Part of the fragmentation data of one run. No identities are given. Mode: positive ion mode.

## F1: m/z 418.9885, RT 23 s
mass/charge & RelativeIntensity \\
90.9778 & 2 \\
104.9920 & 36 \\
172.9769 & 16 \\
186.9946 & 82 \\
254.9814 & 80 \\
268.9975 & 100 \\
336.9908 & 3 \\
351.0011 & 2 \\
418.9898 & 78 \\

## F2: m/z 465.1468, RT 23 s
mass/charge & RelativeIntensity \\
104.9920 & 5 \\
186.9945 & 18 \\
301.1410 & 100 \\
465.1497 & 17 \\

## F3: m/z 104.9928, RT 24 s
mass/charge & RelativeIntensity \\
59.0716 & 3 \\
60.0857 & 2 \\
61.0843 & 4 \\
64.0173 & 100 \\
77.0371 & 3 \\
104.9926 & 89 \\

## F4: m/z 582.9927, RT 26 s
mass/charge & RelativeIntensity \\
186.9905 & 46 \\
254.9732 & 18 \\
268.9985 & 100 \\
301.1393 & 32 \\
303.1463 & 17 \\
305.1443 & 17 \\
351.0010 & 21 \\
409.1524 & 27 \\
418.9817 & 40 \\
432.9945 & 83 \\
500.9944 & 91 \\
515.0056 & 34 \\
522.9780 & 34 \\
582.9866 & 94 \\

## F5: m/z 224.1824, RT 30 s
mass/charge & RelativeIntensity \\
59.0527 & 9 \\
73.0292 & 3 \\
73.0666 & 45 \\
117.0911 & 7 \\
131.1067 & 21 \\
133.0868 & 2 \\
149.0266 & 3 \\
150.0289 & 6 \\
151.0991 & 4 \\
175.1365 & 3 \\
182.1288 & 3 \\
207.0298 & 2 \\
207.1577 & 100 \\
224.1830 & 18 \\

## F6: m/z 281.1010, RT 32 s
mass/charge & RelativeIntensity \\
119.0486 & 8 \\
121.0288 & 4 \\
122.0335 & 4 \\
123.0300 & 3 \\
127.0780 & 2 \\
149.0230 & 55 \\
150.0260 & 85 \\
151.0287 & 100 \\
158.9958 & 3 \\
202.0511 & 3 \\
203.0455 & 2 \\
206.0910 & 8 \\
207.0911 & 28 \\
263.1644 & 3 \\

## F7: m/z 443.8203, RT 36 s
mass/charge & RelativeIntensity \\
58.0697 & 19 \\
88.1148 & 12 \\
128.9551 & 45 \\
185.1095 & 67 \\
185.1248 & 84 \\
323.9975 & 89 \\
400.0246 & 25 \\
407.8465 & 100 \\
413.1912 & 50 \\
427.3540 & 51 \\

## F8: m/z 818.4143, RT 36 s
mass/charge & RelativeIntensity \\
119.0855 & 9 \\
135.0806 & 2 \\
281.1389 & 6 \\
387.1805 & 27 \\
404.2077 & 19 \\
415.2126 & 100 \\
432.2393 & 57 \\
818.4125 & 36 \\

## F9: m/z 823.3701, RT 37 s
mass/charge & RelativeIntensity \\
409.1626 & 28 \\
437.1939 & 100 \\
823.3679 & 35 \\

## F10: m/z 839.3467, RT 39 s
mass/charge & RelativeIntensity \\
425.1356 & 29 \\
453.1659 & 100 \\
839.3398 & 25 \\

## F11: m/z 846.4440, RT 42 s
mass/charge & RelativeIntensity \\
119.0851 & 8 \\
281.1373 & 5 \\
415.2112 & 100 \\
432.2381 & 56 \\
846.4423 & 37 \\

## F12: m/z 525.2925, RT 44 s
mass/charge & RelativeIntensity \\
110.0577 & 2 \\
111.0626 & 2 \\
111.0918 & 71 \\
135.0822 & 3 \\
139.1212 & 5 \\
301.1418 & 20 \\
409.1609 & 3 \\
415.2170 & 5 \\
437.1950 & 3 \\
457.2154 & 3 \\
490.2165 & 2 \\
507.3716 & 4 \\
525.2974 & 100 \\

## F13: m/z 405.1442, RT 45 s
mass/charge & RelativeIntensity \\
105.0693 & 24 \\
106.0735 & 7 \\
121.0645 & 11 \\
122.0677 & 6 \\
147.0628 & 3 \\
267.1248 & 5 \\
268.1272 & 7 \\
282.1100 & 3 \\
370.1683 & 2 \\
388.1827 & 100 \\
405.1454 & 17 \\

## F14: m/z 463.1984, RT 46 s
mass/charge & RelativeIntensity \\
59.0622 & 21 \\
119.0851 & 1 \\
120.0876 & 1 \\
294.9122 & 1 \\
296.8673 & 2 \\
301.1406 & 1 \\
341.0215 & 1 \\
342.0160 & 4 \\
422.2317 & 1 \\
430.0800 & 2 \\
445.2908 & 2 \\
446.1135 & 3 \\
446.1333 & 1 \\
463.1983 & 100 \\

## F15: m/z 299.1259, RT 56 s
mass/charge & RelativeIntensity \\
59.0636 & 5 \\
96.9523 & 13 \\
114.0555 & 5 \\
130.9375 & 83 \\
150.0272 & 5 \\
151.0266 & 10 \\
152.0326 & 6 \\
153.0121 & 8 \\
187.0004 & 100 \\
216.9485 & 11 \\
243.0641 & 49 \\
281.2489 & 6 \\
282.1710 & 6 \\
299.1286 & 77 \\

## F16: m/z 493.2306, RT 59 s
mass/charge & RelativeIntensity \\
59.0618 & 12 \\
102.1313 & 5 \\
215.1253 & 10 \\
301.1415 & 6 \\
308.1116 & 2 \\
324.8220 & 2 \\
351.1282 & 4 \\
398.0845 & 2 \\
411.1829 & 2 \\
432.8508 & 3 \\
433.1328 & 8 \\
448.9933 & 2 \\
452.1713 & 2 \\
493.2310 & 100 \\

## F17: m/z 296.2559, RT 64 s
mass/charge & RelativeIntensity \\
121.0275 & 3 \\
149.0230 & 100 \\
205.0856 & 16 \\
279.1597 & 21 \\
296.2563 & 6 \\

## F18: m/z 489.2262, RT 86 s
mass/charge & RelativeIntensity \\
105.0705 & 22 \\
119.0457 & 3 \\
249.1125 & 4 \\
301.1446 & 5 \\
369.1595 & 5 \\
369.1738 & 3 \\
383.1556 & 6 \\
384.8658 & 2 \\
426.8640 & 5 \\
444.9270 & 4 \\
448.0973 & 3 \\
454.3513 & 3 \\
472.2838 & 3 \\
489.2299 & 100 \\

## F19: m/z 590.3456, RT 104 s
mass/charge & RelativeIntensity \\
88.1126 & 19 \\
146.9772 & 1 \\
291.2309 & 1 \\
327.2818 & 1 \\
327.2997 & 1 \\
427.3030 & 2 \\
447.2648 & 1 \\
473.2646 & 4 \\
493.4183 & 1 \\
503.2383 & 1 \\
503.2640 & 1 \\
532.3349 & 11 \\
573.3993 & 7 \\
590.3486 & 100 \\

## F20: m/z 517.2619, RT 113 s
mass/charge & RelativeIntensity \\
104.1053 & 4 \\
105.0694 & 2 \\
105.1095 & 3 \\
119.0465 & 2 \\
119.0844 & 20 \\
239.0820 & 5 \\
328.2902 & 5 \\
397.2079 & 4 \\
457.2774 & 3 \\
457.2916 & 5 \\
458.2920 & 75 \\
500.3185 & 3 \\
500.3675 & 2 \\
517.2650 & 100 \\

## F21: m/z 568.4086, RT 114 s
mass/charge & RelativeIntensity \\
104.1068 & 3 \\
184.0731 & 13 \\
492.3446 & 8 \\
510.3550 & 100 \\
568.4092 & 15 \\

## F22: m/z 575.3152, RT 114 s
mass/charge & RelativeIntensity \\
59.0627 & 8 \\
149.0212 & 9 \\
150.0252 & 4 \\
205.0853 & 7 \\
206.0874 & 4 \\
279.1576 & 14 \\
280.1625 & 14 \\
451.2213 & 2 \\
452.2177 & 2 \\
473.2696 & 2 \\
474.2663 & 1 \\
532.3368 & 3 \\
533.3506 & 2 \\
575.3132 & 100 \\

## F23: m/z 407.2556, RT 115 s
mass/charge & RelativeIntensity \\
57.0689 & 3 \\
85.1037 & 6 \\
88.1135 & 3 \\
98.9833 & 28 \\
123.1119 & 12 \\
128.1150 & 12 \\
129.1006 & 40 \\
137.1339 & 8 \\
155.0117 & 100 \\
301.1293 & 37 \\
301.1518 & 59 \\

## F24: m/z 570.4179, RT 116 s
mass/charge & RelativeIntensity \\
104.1066 & 2 \\
184.0725 & 7 \\
185.0748 & 3 \\
186.0772 & 2 \\
494.3448 & 6 \\
511.3585 & 16 \\
512.3605 & 100 \\
540.3192 & 5 \\
570.4125 & 18 \\

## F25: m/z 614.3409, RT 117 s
mass/charge & RelativeIntensity \\
104.1070 & 4 \\
451.2202 & 22 \\
473.2632 & 34 \\
532.3366 & 100 \\
554.3181 & 12 \\
614.3365 & 86 \\

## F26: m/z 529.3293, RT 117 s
mass/charge & RelativeIntensity \\
104.1069 & 8 \\
162.9455 & 1 \\
240.0987 & 2 \\
327.2888 & 4 \\
433.2026 & 1 \\
445.2060 & 4 \\
489.2325 & 2 \\
492.2627 & 2 \\
492.3439 & 12 \\
493.3539 & 2 \\
499.7913 & 5 \\
500.2892 & 1 \\
527.6528 & 1 \\
529.3272 & 100 \\

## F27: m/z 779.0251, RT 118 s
mass/charge & RelativeIntensity \\
104.1056 & 5 \\
457.2948 & 11 \\
473.2632 & 19 \\
510.3660 & 4 \\
516.3634 & 38 \\
517.3665 & 5 \\
532.3341 & 100 \\
533.3296 & 13 \\
533.3613 & 4 \\
655.2720 & 3 \\
673.2712 & 3 \\
779.0233 & 54 \\

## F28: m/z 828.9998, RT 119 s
mass/charge & RelativeIntensity \\
104.1062 & 14 \\
207.2036 & 3 \\
473.2607 & 15 \\
473.2854 & 2 \\
474.2821 & 2 \\
510.3613 & 3 \\
532.3376 & 100 \\
533.3212 & 4 \\
533.3401 & 5 \\
534.3460 & 3 \\
554.3134 & 4 \\
769.2858 & 7 \\
798.0291 & 3 \\
828.9966 & 32 \\

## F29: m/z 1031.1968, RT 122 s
mass/charge & RelativeIntensity \\
104.1066 & 1 \\
473.2632 & 1 \\
510.3549 & 11 \\
511.3591 & 4 \\
532.3366 & 7 \\
533.3384 & 3 \\
1019.7044 & 39 \\
1020.7078 & 41 \\
1021.7130 & 5 \\
1031.1898 & 100 \\

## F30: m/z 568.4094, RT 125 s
mass/charge & RelativeIntensity \\
104.1072 & 2 \\
184.0727 & 12 \\
492.3432 & 7 \\
510.3555 & 100 \\
568.4087 & 20 \\

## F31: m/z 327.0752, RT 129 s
mass/charge & RelativeIntensity \\
98.9837 & 100 \\
128.9542 & 12 \\
152.0609 & 10 \\
174.9913 & 30 \\
175.0066 & 10 \\
215.0252 & 15 \\
229.1096 & 11 \\
233.0347 & 38 \\
244.9360 & 17 \\
250.9996 & 44 \\
251.0504 & 23 \\
286.1809 & 26 \\
309.2440 & 10 \\
310.2337 & 10 \\

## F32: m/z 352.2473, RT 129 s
mass/charge & RelativeIntensity \\
59.0607 & 5 \\
74.0973 & 100 \\
167.0682 & 4 \\
279.0845 & 8 \\
317.2794 & 4 \\
335.2237 & 5 \\
335.2906 & 28 \\
352.2446 & 50 \\

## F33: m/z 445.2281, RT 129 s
mass/charge & RelativeIntensity \\
59.0630 & 63 \\
128.9502 & 3 \\
377.2305 & 10 \\
428.3885 & 11 \\
445.2241 & 100 \\

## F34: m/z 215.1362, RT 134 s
mass/charge & RelativeIntensity \\
89.0344 & 20 \\
113.9504 & 100 \\
114.0905 & 24 \\
131.0826 & 24 \\
131.9588 & 21 \\
154.9296 & 13 \\
154.9786 & 64 \\
155.0784 & 14 \\
173.0922 & 22 \\
173.1210 & 37 \\
173.1309 & 46 \\
174.0060 & 23 \\
197.1161 & 22 \\
198.0726 & 14 \\

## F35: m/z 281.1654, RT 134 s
mass/charge & RelativeIntensity \\
121.0287 & 3 \\
122.0310 & 3 \\
123.0353 & 2 \\
149.0226 & 58 \\
150.0262 & 90 \\
151.0276 & 100 \\
205.0852 & 4 \\
206.0871 & 8 \\
207.0900 & 20 \\
281.1637 & 27 \\

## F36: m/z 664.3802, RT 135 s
mass/charge & RelativeIntensity \\
105.0685 & 5 \\
259.1657 & 4 \\
265.1143 & 5 \\
295.1191 & 11 \\
407.2515 & 3 \\
471.2439 & 10 \\
517.2264 & 6 \\
527.3000 & 17 \\
535.2162 & 7 \\
535.2466 & 11 \\
647.3618 & 100 \\
647.4097 & 6 \\
662.2905 & 6 \\
664.3868 & 84 \\

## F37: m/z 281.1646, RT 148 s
mass/charge & RelativeIntensity \\
121.0284 & 4 \\
122.0311 & 4 \\
123.0346 & 3 \\
149.0233 & 53 \\
150.0258 & 78 \\
151.0277 & 100 \\
205.0869 & 4 \\
206.0871 & 7 \\
207.0913 & 19 \\
281.1645 & 30 \\

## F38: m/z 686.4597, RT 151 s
mass/charge & RelativeIntensity \\
149.0225 & 26 \\
167.0327 & 7 \\
205.0846 & 7 \\
261.1470 & 3 \\
279.1589 & 36 \\
296.1841 & 2 \\
391.2846 & 100 \\
408.3146 & 3 \\
686.4535 & 11 \\

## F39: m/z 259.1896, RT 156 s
mass/charge & RelativeIntensity \\
59.0644 & 7 \\
98.9759 & 72 \\
116.0360 & 5 \\
139.9996 & 10 \\
158.0106 & 100 \\
158.9997 & 19 \\
159.0308 & 6 \\
180.9772 & 5 \\
199.0339 & 7 \\
200.1275 & 6 \\
219.0541 & 8 \\
242.1098 & 4 \\
242.1478 & 23 \\
242.1625 & 4 \\

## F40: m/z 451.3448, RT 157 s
mass/charge & RelativeIntensity \\
59.0628 & 42 \\
60.0633 & 10 \\
60.0705 & 2 \\
60.0814 & 2 \\
88.1137 & 2 \\
173.0800 & 23 \\
221.0042 & 1 \\
261.9720 & 2 \\
301.1317 & 5 \\
328.9526 & 3 \\
362.9460 & 2 \\
392.2730 & 2 \\
433.0173 & 3 \\
451.3482 & 100 \\

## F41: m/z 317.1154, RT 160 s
mass/charge & RelativeIntensity \\
98.9739 & 4 \\
128.9530 & 10 \\
154.9294 & 3 \\
214.9498 & 4 \\
256.9636 & 45 \\
257.9674 & 3 \\
258.1406 & 3 \\
282.2498 & 3 \\
298.9601 & 5 \\
300.1539 & 4 \\
300.1859 & 4 \\
300.2280 & 2 \\
300.2592 & 6 \\
317.1157 & 100 \\

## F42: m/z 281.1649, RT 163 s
mass/charge & RelativeIntensity \\
121.0275 & 4 \\
122.0318 & 3 \\
123.0327 & 3 \\
149.0228 & 56 \\
150.0252 & 90 \\
151.0279 & 100 \\
205.0847 & 4 \\
206.0900 & 7 \\
207.0921 & 19 \\
281.1651 & 27 \\

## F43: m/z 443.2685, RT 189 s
mass/charge & RelativeIntensity \\
301.1431 & 2 \\
309.2101 & 92 \\
327.2228 & 3 \\
383.2478 & 13 \\
443.2683 & 100 \\

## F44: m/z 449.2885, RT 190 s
mass/charge & RelativeIntensity \\
59.0626 & 100 \\
104.9923 & 3 \\
315.2265 & 3 \\
367.2821 & 36 \\
389.2647 & 9 \\

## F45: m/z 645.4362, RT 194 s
mass/charge & RelativeIntensity \\
301.1408 & 100 \\
367.2812 & 13 \\
645.4351 & 22 \\

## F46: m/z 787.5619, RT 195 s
mass/charge & RelativeIntensity \\
309.2095 & 12 \\
383.2455 & 6 \\
401.2564 & 4 \\
443.2672 & 70 \\
635.4922 & 6 \\
653.5051 & 7 \\
727.5358 & 35 \\
787.5612 & 100 \\

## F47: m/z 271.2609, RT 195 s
mass/charge & RelativeIntensity \\
60.0445 & 5 \\
71.0892 & 4 \\
81.0756 & 6 \\
102.0914 & 7 \\
103.0699 & 2 \\
187.1400 & 14 \\
229.1592 & 25 \\
253.2285 & 8 \\
254.1451 & 8 \\
271.2645 & 100 \\

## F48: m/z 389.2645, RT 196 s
mass/charge & RelativeIntensity \\
111.0468 & 17 \\
129.0555 & 22 \\
130.0558 & 14 \\
147.0651 & 8 \\
149.0232 & 31 \\
241.1799 & 11 \\
242.1837 & 12 \\
315.2223 & 25 \\
315.2350 & 14 \\
329.2554 & 29 \\
345.0205 & 9 \\
372.2180 & 29 \\
372.3159 & 100 \\
389.2638 & 91 \\

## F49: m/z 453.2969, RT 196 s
mass/charge & RelativeIntensity \\
62.9816 & 3 \\
165.0352 & 9 \\
327.2913 & 100 \\
352.3219 & 6 \\
391.2795 & 4 \\
435.2848 & 34 \\

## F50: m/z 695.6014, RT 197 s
mass/charge & RelativeIntensity \\
351.3080 & 100 \\
580.5383 & 82 \\
678.5153 & 3 \\
695.6005 & 39 \\

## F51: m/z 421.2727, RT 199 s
mass/charge & RelativeIntensity \\
59.0611 & 3 \\
112.9996 & 12 \\
143.1173 & 5 \\
143.1555 & 4 \\
169.0250 & 71 \\
231.0119 & 3 \\
257.0001 & 3 \\
300.9911 & 2 \\
309.2162 & 5 \\
314.0114 & 4 \\
326.0512 & 4 \\
338.9609 & 2 \\
361.1479 & 5 \\
421.2746 & 100 \\

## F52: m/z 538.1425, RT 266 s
mass/charge & RelativeIntensity \\
207.0315 & 34 \\
223.0632 & 100 \\
225.0395 & 3 \\
281.0509 & 81 \\
283.0486 & 3 \\
297.0829 & 11 \\
299.0620 & 20 \\
415.0373 & 2 \\
480.2672 & 4 \\
503.1097 & 10 \\
505.1102 & 3 \\
521.1182 & 53 \\
538.1487 & 62 \\

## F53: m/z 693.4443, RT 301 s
mass/charge & RelativeIntensity \\
69.0461 & 5 \\
105.0688 & 1 \\
301.1423 & 9 \\
302.1454 & 11 \\
303.1460 & 5 \\
413.2667 & 16 \\
414.2695 & 30 \\
415.2724 & 27 \\
595.5328 & 1 \\
625.4100 & 6 \\
693.4429 & 100 \\

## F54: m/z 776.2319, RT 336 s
mass/charge & RelativeIntensity \\
223.0634 & 4 \\
266.9975 & 3 \\
281.0494 & 9 \\
297.0804 & 4 \\
341.0189 & 9 \\
355.0700 & 24 \\
371.1013 & 30 \\
389.1134 & 3 \\
429.0881 & 14 \\
445.1214 & 16 \\
503.1067 & 10 \\
519.1339 & 4 \\
741.1951 & 12 \\
776.2308 & 100 \\

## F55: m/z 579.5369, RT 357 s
mass/charge & RelativeIntensity \\
301.1407 & 100 \\
579.5347 & 52 \\

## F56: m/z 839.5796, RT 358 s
mass/charge & RelativeIntensity \\
579.5348 & 100 \\
822.5473 & 15 \\
839.5771 & 21 \\

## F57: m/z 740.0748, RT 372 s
mass/charge & RelativeIntensity \\
146.9816 & 2 \\
556.5071 & 44 \\
557.5104 & 51 \\
680.4999 & 65 \\
681.5041 & 100 \\
738.2206 & 3 \\
740.0743 & 15 \\

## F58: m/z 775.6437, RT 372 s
mass/charge & RelativeIntensity \\
184.0728 & 21 \\
717.5905 & 100 \\
775.6448 & 18 \\

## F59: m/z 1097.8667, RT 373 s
mass/charge & RelativeIntensity \\
556.5074 & 3 \\
680.4999 & 14 \\
681.5057 & 2 \\
739.5734 & 100 \\
740.5767 & 15 \\
1097.8668 & 60 \\

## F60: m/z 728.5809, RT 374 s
mass/charge & RelativeIntensity \\
184.0731 & 28 \\
534.5262 & 2 \\
556.5068 & 16 \\
680.4960 & 36 \\
681.5074 & 2 \\
717.5918 & 100 \\
718.5925 & 11 \\
728.5776 & 18 \\

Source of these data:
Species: Mus musculus
Study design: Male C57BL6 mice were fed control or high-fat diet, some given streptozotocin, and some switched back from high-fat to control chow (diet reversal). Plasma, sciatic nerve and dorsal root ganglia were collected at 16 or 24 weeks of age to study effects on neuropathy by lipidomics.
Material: lipid standards
Strain: C57BL/6
Run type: standard
Project: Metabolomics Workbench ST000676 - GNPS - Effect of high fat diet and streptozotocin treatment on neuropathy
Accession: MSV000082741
